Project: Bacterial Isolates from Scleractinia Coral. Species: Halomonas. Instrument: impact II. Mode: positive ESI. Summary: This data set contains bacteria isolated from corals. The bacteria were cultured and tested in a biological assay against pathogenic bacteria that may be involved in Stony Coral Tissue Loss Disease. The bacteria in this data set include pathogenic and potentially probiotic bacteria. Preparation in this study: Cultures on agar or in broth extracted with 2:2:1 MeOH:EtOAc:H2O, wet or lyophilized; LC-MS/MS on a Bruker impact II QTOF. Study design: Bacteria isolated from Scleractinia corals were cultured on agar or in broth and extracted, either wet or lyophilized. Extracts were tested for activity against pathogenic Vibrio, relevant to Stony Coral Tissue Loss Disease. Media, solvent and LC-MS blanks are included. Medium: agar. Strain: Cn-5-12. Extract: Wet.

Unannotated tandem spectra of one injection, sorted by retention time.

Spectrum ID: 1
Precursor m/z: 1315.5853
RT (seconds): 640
mz & Abund \\
155.0108 & 38 \\
325.2737 & 721 \\
339.2892 & 999 \\
651.2878 & 175 \\
665.3037 & 175 \\
1315.5880 & 146 \\

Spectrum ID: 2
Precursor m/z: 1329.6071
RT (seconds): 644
mz & Abund \\
339.2896 & 999 \\
340.2930 & 207 \\
647.2950 & 12 \\
665.3054 & 110 \\
1329.6024 & 57 \\

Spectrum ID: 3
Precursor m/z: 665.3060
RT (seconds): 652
mz & Abund \\
98.9841 & 62 \\
155.0106 & 217 \\
229.0478 & 45 \\
234.9772 & 42 \\
247.0582 & 59 \\
309.0141 & 40 \\
339.2896 & 999 \\
340.2930 & 209 \\
647.2952 & 53 \\
665.3061 & 50 \\

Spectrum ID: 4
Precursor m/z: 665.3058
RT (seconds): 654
mz & Abund \\
95.0857 & 53 \\
98.9843 & 85 \\
155.0108 & 272 \\
229.0477 & 54 \\
234.9772 & 50 \\
247.0582 & 59 \\
339.2898 & 999 \\
340.2932 & 209 \\
647.2949 & 51 \\
665.3059 & 46 \\

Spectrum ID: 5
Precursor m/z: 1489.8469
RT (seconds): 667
mz & Abund \\
325.2744 & 999 \\
326.2777 & 196 \\
461.2671 & 12 \\
479.2775 & 19 \\
497.2875 & 65 \\
993.5677 & 146 \\

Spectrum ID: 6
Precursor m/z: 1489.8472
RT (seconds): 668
mz & Abund \\
325.2738 & 999 \\
326.2772 & 194 \\
461.2672 & 11 \\
479.2768 & 19 \\
497.2873 & 65 \\
993.5660 & 148 \\

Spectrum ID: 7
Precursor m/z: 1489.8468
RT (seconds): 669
mz & Abund \\
325.2740 & 999 \\
326.2774 & 197 \\
461.2666 & 11 \\
479.2768 & 21 \\
497.2869 & 67 \\
993.5660 & 147 \\

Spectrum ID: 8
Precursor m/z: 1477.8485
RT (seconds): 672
mz & Abund \\
247.0583 & 20 \\
313.2738 & 520 \\
325.2736 & 999 \\
461.2672 & 46 \\
479.2772 & 54 \\
485.2873 & 33 \\
497.2870 & 90 \\
981.5667 & 165 \\
993.5660 & 88 \\

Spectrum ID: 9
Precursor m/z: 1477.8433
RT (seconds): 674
mz & Abund \\
247.0581 & 24 \\
313.2741 & 657 \\
325.2740 & 999 \\
461.2673 & 95 \\
479.2769 & 106 \\
497.2877 & 112 \\
981.5659 & 225 \\
993.5648 & 105 \\

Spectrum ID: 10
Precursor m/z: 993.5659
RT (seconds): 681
mz & Abund \\
155.0106 & 62 \\
173.0211 & 24 \\
229.0475 & 15 \\
247.0580 & 36 \\
251.2372 & 28 \\
325.2741 & 999 \\
326.2773 & 219 \\
461.2662 & 80 \\
479.2764 & 232 \\
497.2867 & 154 \\

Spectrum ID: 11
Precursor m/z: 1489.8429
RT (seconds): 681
mz & Abund \\
155.0110 & 10 \\
247.0584 & 24 \\
251.2388 & 13 \\
325.2741 & 999 \\
326.2775 & 194 \\
461.2670 & 134 \\
479.2771 & 140 \\
497.2872 & 138 \\
975.5554 & 11 \\
993.5656 & 195 \\

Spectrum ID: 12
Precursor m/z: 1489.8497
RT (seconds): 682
mz & Abund \\
155.0107 & 13 \\
247.0590 & 31 \\
325.2743 & 999 \\
326.2779 & 193 \\
461.2665 & 141 \\
479.2775 & 138 \\
497.2881 & 142 \\
993.5670 & 204 \\
